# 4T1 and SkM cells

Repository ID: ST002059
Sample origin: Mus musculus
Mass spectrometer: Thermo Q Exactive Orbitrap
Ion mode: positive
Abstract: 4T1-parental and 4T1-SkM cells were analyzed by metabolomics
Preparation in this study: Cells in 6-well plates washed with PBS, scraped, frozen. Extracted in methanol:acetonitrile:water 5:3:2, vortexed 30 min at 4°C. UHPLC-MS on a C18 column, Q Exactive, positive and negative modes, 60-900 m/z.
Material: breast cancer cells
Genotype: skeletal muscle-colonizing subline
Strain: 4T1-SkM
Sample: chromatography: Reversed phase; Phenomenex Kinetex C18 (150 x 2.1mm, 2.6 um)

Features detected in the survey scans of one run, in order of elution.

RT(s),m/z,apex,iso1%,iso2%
160,194.154,2.1e3,-,-
160,156.138,2.0e3,-,-
160,87.092,1.9e3,-,-
160,335.219,1.8e3,-,-
160,296.295,1.6e3,-,-
161,475.325,1.5e4,29,-
161,151.097,4.9e3,-,-
161,492.302,3.4e3,-,-
161,750.542,2.3e3,-,-
161,410.848,2.2e3,-,-
161,355.322,1.6e3,-,-
161,355.282,4.9e3,-,-
161,111.522,4.3e3,-,-
161,213.160,3.2e3,-,-
161,128.082,2.7e3,-,-
161,200.972,2.7e3,-,-
161,272.222,2.2e3,-,-
161,350.327,2.2e3,-,-
161,810.596,2.0e3,-,-
161,145.170,1.9e3,-,-
161,192.138,1.9e3,-,-
161,88.087,1.8e3,-,-
161,239.118,1.7e3,-,-
161,194.118,1.7e3,-,-
161,211.123,1.6e3,-,-
162,90.507,5.7e3,-,-
162,112.519,3.5e3,-,-
162,195.088,3.0e3,-,-
162,224.993,2.5e3,-,-
162,132.066,2.1e3,-,-
162,98.919,3.6e3,-,-
162,496.339,2.4e3,-,-
162,724.526,2.2e3,-,-
162,234.894,1.8e3,-,-
162,144.081,1.8e3,-,-
162,274.274,1.7e3,-,-
162,148.087,1.6e3,-,-
163,117.066,5.8e3,-,-
163,232.897,4.0e3,-,-
163,133.033,3.8e3,-,-
163,286.907,2.3e3,-,-
163,128.143,2.2e3,-,-
163,462.861,2.1e3,-,-
163,354.318,7.7e3,-,-
163,133.530,6.0e3,-,-
163,789.618,5.9e3,-,-
163,152.082,5.7e3,-,-
163,318.300,5.1e3,-,-
163,93.057,4.5e3,-,-
163,731.605,3.4e3,-,-
163,726.541,2.9e3,-,-
163,158.986,2.7e3,-,-
163,478.835,2.6e3,-,-
163,216.923,2.5e3,-,-
163,171.094,2.2e3,-,-
163,166.086,1.9e3,-,-
163,149.107,1.9e3,-,-
163,122.060,1.7e3,-,-
163,290.847,1.6e3,-,-
164,333.300,3.1e3,-,-
164,91.504,2.9e3,-,-
164,85.061,1.8e3,-,-
164,228.958,2.0e3,-,-
165,190.902,2.1e3,-,-
165,90.507,5.4e3,-,-
165,85.067,3.9e3,-,-
165,185.092,2.0e3,-,-
165,183.020,2.0e3,-,-
165,83.085,1.7e3,-,-
166,157.988,6.0e3,-,-
166,287.140,4.0e3,-,-
166,811.667,2.4e3,-,-
166,327.933,1.8e3,-,-
166,84.057,2.5e4,-,-
166,144.102,1.9e3,-,-
166,351.193,1.6e3,-,-
167,90.977,5.3e4,-,-
167,106.951,2.7e4,-,-
167,79.990,2.5e4,-,-
167,122.924,2.4e4,-,-
167,114.066,2.2e4,-,-
167,88.112,2.0e4,-,-
167,94.065,1.6e4,-,-
167,132.003,1.5e4,-,-
167,112.896,1.2e4,-,-
167,91.006,1.0e4,-,-
167,158.964,1.0e4,-,-
167,174.938,9.4e3,-,-
167,96.922,9.1e3,-,-
167,270.279,8.7e3,-,-
167,226.951,7.9e3,-,-
167,74.071,7.2e3,-,-
167,176.143,4.9e3,-,-
167,112.087,4.7e3,-,-
167,118.123,4.7e3,-,-
167,198.128,4.5e3,-,-
167,121.040,3.7e3,-,-
167,146.081,3.5e3,-,-
167,152.022,3.2e3,-,-
167,231.928,3.0e3,-,-
